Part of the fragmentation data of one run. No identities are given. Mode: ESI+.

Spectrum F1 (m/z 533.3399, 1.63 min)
| m/z | rel. int. |
|---|---|
| 184.0729 | 40 |
| 313.2743 | 9 |
| 443.2737 | 29 |
| 478.3276 | 25 |
| 485.3591 | 5 |
| 496.3386 | 100 |
| 502.3474 | 65 |
| 533.3435 | 75 |

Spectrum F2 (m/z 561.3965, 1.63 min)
| m/z | rel. int. |
|---|---|
| 184.0727 | 4 |
| 313.2718 | 2 |
| 443.2706 | 7 |
| 478.3287 | 6 |
| 485.3449 | 2 |
| 496.3387 | 26 |
| 502.3474 | 20 |
| 533.3425 | 44 |
| 561.3970 | 100 |

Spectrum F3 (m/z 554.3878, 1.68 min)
| m/z | rel. int. |
|---|---|
| 184.0727 | 19 |
| 478.3268 | 5 |
| 496.3391 | 100 |
| 534.2942 | 6 |
| 546.3537 | 44 |
| 554.3906 | 8 |

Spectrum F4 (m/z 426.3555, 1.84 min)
| m/z | rel. int. |
|---|---|
| 85.0292 | 11 |
| 133.0861 | 5 |
| 177.1104 | 9 |
| 195.1221 | 100 |
| 298.2736 | 5 |
| 338.2076 | 7 |
| 363.3090 | 49 |
| 380.3347 | 18 |
| 409.3298 | 5 |
| 426.3563 | 100 |

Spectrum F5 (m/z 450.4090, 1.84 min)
| m/z | rel. int. |
|---|---|
| 195.1221 | 41 |
| 298.2697 | 6 |
| 363.3094 | 29 |
| 380.3364 | 19 |
| 426.3568 | 100 |

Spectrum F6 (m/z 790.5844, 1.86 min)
| m/z | rel. int. |
|---|---|
| 133.0859 | 4 |
| 503.3047 | 11 |
| 547.3284 | 17 |
| 591.3596 | 4 |
| 658.5063 | 19 |
| 702.5353 | 64 |
| 746.5618 | 100 |
| 790.5862 | 43 |

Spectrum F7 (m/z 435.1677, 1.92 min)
| m/z | rel. int. |
|---|---|
| 151.0963 | 100 |
| 205.1020 | 10 |
| 220.1252 | 43 |
| 229.0023 | 10 |
| 235.1474 | 50 |
| 301.2881 | 10 |
| 319.2892 | 34 |
| 331.1479 | 11 |
| 336.3140 | 26 |
| 435.1674 | 34 |

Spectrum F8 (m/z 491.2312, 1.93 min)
| m/z | rel. int. |
|---|---|
| 183.0409 | 7 |
| 220.1230 | 6 |
| 229.0029 | 20 |
| 319.2866 | 7 |
| 336.3206 | 7 |
| 339.2877 | 17 |
| 403.3578 | 9 |
| 431.3502 | 6 |
| 435.1688 | 37 |
| 480.3436 | 100 |

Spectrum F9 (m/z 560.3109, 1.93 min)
| m/z | rel. int. |
|---|---|
| 165.0302 | 17 |
| 183.0416 | 18 |
| 229.0025 | 35 |
| 339.2879 | 23 |
| 403.3544 | 10 |
| 435.1667 | 67 |
| 480.3080 | 27 |
| 480.3441 | 100 |
| 491.3705 | 30 |
| 560.3094 | 58 |

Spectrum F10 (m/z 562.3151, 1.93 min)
| m/z | rel. int. |
|---|---|
| 229.0022 | 26 |
| 339.2867 | 18 |
| 403.3565 | 11 |
| 435.1679 | 64 |
| 480.3038 | 22 |
| 480.3409 | 100 |
| 491.3684 | 29 |
| 501.2405 | 17 |
| 560.3114 | 82 |
| 562.3130 | 33 |

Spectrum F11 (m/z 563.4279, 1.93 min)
| m/z | rel. int. |
|---|---|
| 229.0009 | 14 |
| 339.2499 | 22 |
| 339.2873 | 17 |
| 435.1682 | 43 |
| 480.3109 | 23 |
| 480.3420 | 63 |
| 491.3667 | 18 |
| 501.2351 | 12 |
| 560.3137 | 71 |
| 563.4276 | 100 |

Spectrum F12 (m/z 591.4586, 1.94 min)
| m/z | rel. int. |
|---|---|
| 133.0855 | 5 |
| 177.1122 | 4 |
| 371.2270 | 36 |
| 553.4316 | 4 |
| 570.4572 | 100 |

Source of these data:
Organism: Homo sapiens
Sample: material: plasma
Data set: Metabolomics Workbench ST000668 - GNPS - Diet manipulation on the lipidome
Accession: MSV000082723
